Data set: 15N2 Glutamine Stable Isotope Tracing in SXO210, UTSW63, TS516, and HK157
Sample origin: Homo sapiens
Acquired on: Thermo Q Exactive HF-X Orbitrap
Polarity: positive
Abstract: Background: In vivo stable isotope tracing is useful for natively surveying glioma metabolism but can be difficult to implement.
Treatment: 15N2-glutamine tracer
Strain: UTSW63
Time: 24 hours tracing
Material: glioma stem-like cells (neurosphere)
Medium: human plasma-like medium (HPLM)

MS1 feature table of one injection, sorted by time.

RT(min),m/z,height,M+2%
2.94,134.060,7.5e4,-
2.94,238.092,5.5e4,-
2.94,128.107,4.6e4,-
2.94,703.544,3.7e4,-
2.94,524.297,3.1e4,-
2.94,183.017,2.9e4,-
2.94,194.005,2.8e4,-
2.94,102.055,2.5e4,-
2.94,400.340,2.5e4,-
2.94,310.309,2.5e4,-
2.94,218.937,2.4e4,-
2.96,74.097,9.6e4,-
2.96,107.085,3.5e4,-
2.96,169.133,2.8e4,-
2.96,341.304,2.8e4,-
2.96,701.557,2.8e4,-
2.98,263.095,6.5e4,-
2.98,302.304,4.0e4,-
2.98,124.075,3.2e4,-
2.98,110.060,2.7e4,-
2.98,93.021,2.6e4,-
2.98,106.065,2.5e4,-
3.00,171.084,1.1e5,-
3.00,159.112,2.6e4,-
3.02,116.070,1.2e5,-
3.02,103.086,5.2e4,-
3.02,131.118,4.7e4,-
3.02,796.618,3.3e4,-
3.02,139.111,3.2e4,-
3.02,210.028,3.1e4,-
3.02,385.089,3.0e4,-
3.02,139.123,2.8e4,-
3.02,781.553,2.7e4,-
3.04,150.054,4.7e4,-
3.04,745.591,4.6e4,-
3.04,118.068,2.8e4,-
3.04,97.065,2.5e4,-
3.04,155.081,2.4e4,-
3.06,137.045,3.1e4,-
3.06,336.325,2.6e4,-
3.06,285.093,2.5e4,-
3.06,838.557,2.4e4,-
3.06,840.644,2.3e4,-
3.08,90.074,3.9e4,-
3.08,96.080,2.6e4,-
3.08,121.101,2.5e4,-
3.10,176.091,3.9e4,-
3.10,284.989,2.7e4,-
3.10,92.057,2.5e4,-
3.11,73.040,3.6e4,-
3.11,123.080,2.9e4,-
3.13,140.106,6.8e4,-
3.13,236.034,5.9e4,-
3.13,99.080,3.1e4,-
3.13,584.354,2.6e4,-
3.13,129.065,2.5e4,-
3.15,383.216,3.6e4,-
3.15,430.387,3.0e4,-
3.15,690.504,2.4e4,-
3.15,76.075,2.4e4,-
3.17,198.079,3.7e5,-
3.17,244.262,8.7e4,-
3.17,258.278,3.5e4,-
3.17,363.288,3.0e4,-
3.17,798.632,2.6e4,-
3.17,314.146,2.5e4,-
3.17,206.066,2.5e4,-
3.17,727.544,2.5e4,-
3.19,242.077,5.9e4,-
3.19,756.587,4.2e4,-
3.19,105.070,2.9e4,-
3.19,202.216,2.5e4,-
3.19,755.537,2.4e4,-
3.21,118.061,7.4e4,-
3.21,220.061,2.9e4,-
3.23,113.115,5.0e4,-
3.23,74.060,4.6e4,-
3.23,304.399,4.4e4,-
3.23,154.122,2.4e4,-
3.25,93.070,2.7e4,-
3.27,700.525,3.4e4,-
3.27,628.379,2.8e4,-
3.29,122.081,4.2e5,-
3.29,230.957,9.7e4,-
3.29,729.559,3.2e4,-
3.29,171.131,2.7e4,-
3.29,199.082,2.3e4,-
3.31,135.084,3.7e4,-
3.31,212.101,3.5e4,-
3.31,365.206,2.9e4,-
3.31,235.080,2.6e4,-
3.31,167.986,2.5e4,-
3.31,186.221,2.4e4,-
3.33,140.985,3.5e4,-
3.33,118.068,3.0e4,-
3.33,254.221,2.7e4,-
3.35,110.060,3.7e4,-
3.35,129.102,2.6e4,-
3.35,92.057,2.6e4,-
3.35,194.005,2.5e4,-
3.37,72.081,5.4e4,-
3.37,118.065,4.5e4,-
3.39,372.100,2.6e4,-
3.41,212.089,2.7e4,-
3.41,606.366,2.6e4,-
3.43,212.038,2.4e4,-
3.45,157.133,3.2e4,-
3.45,540.328,2.8e4,-
3.45,166.086,2.7e4,-
3.47,838.532,3.4e4,-
3.47,136.112,3.3e4,-
3.47,97.064,2.4e4,-
3.48,304.309,5.8e4,-
3.48,98.096,3.2e4,-
3.48,85.039,2.7e4,-
3.48,72.081,2.6e4,-
3.48,113.059,2.6e4,-
3.50,170.128,3.4e5,-
3.50,213.097,1.9e5,-
3.50,319.135,8.5e4,-
3.50,89.115,3.5e4,-
3.50,167.154,2.7e4,-
3.50,763.596,2.5e4,-
3.50,822.538,2.5e4,-
3.52,117.102,1.0e5,-
3.52,212.088,2.9e4,-
3.52,368.062,2.8e4,-
3.52,196.994,2.5e4,-
3.54,212.153,2.6e4,-
3.56,164.091,3.1e5,-
3.56,146.081,1.3e5,-
3.56,257.999,9.3e4,-
3.56,98.060,3.5e4,-
3.58,170.128,3.0e5,-
3.58,240.881,4.2e4,-
3.58,149.059,3.0e4,-
3.58,781.553,2.5e4,-
3.58,152.106,2.3e4,-
3.60,297.153,4.3e4,-
3.60,330.336,2.9e4,-
3.62,144.065,4.3e4,-
3.62,239.148,3.9e4,-
3.62,137.045,3.0e4,-
3.64,224.819,5.2e4,-
3.64,183.017,2.4e4,-
3.66,207.158,3.2e4,-
3.66,258.278,2.6e4,-
3.68,139.914,1.3e5,-
3.68,424.280,2.8e4,-
3.68,253.105,2.3e4,-
3.70,114.893,3.6e4,-
3.70,75.043,3.5e4,-
3.70,184.144,2.6e4,-
3.70,142.122,2.5e4,-
3.72,289.946,1.0e5,-
3.72,162.075,4.0e4,-
3.74,257.098,1.2e5,-
3.74,85.076,8.6e4,-
3.74,184.133,4.9e4,-
3.74,76.058,4.7e4,-
3.74,354.284,3.3e4,-
3.74,121.101,2.8e4,-
3.74,250.177,2.5e4,-
3.76,131.081,2.9e5,-
3.76,122.096,1.9e5,-
3.76,273.973,1.6e5,-
3.76,214.035,7.7e4,-
3.76,156.138,3.6e4,-
3.76,141.912,2.9e4,-
3.76,129.102,2.8e4,-
3.76,742.534,2.7e4,-
3.76,75.058,2.6e4,-
3.76,215.124,2.6e4,-
3.76,227.194,2.4e4,-
3.76,378.047,2.4e4,-
3.78,217.106,6.3e4,-
3.78,251.053,3.2e4,-
3.78,304.313,2.7e4,-
3.78,419.268,2.6e4,-
3.78,198.951,2.5e4,-
3.78,215.102,2.3e4,-
3.80,74.097,1.0e5,-
3.80,266.172,4.9e4,-
3.80,421.172,3.0e4,-
3.82,252.108,1.1e5,-
3.82,273.072,5.5e4,-
3.82,145.097,3.8e4,-
3.82,284.988,2.9e4,-
3.82,117.065,2.7e4,-
3.82,237.195,2.4e4,-
3.84,245.112,2.8e5,-
3.84,111.055,1.0e5,-
3.84,173.080,3.3e4,-
3.84,269.017,3.0e4,-
3.84,158.117,2.8e4,-
3.86,169.037,5.1e4,-
3.86,167.078,4.9e4,-
3.86,275.276,2.8e4,-
3.87,148.096,3.5e4,-
3.89,304.310,4.2e4,-
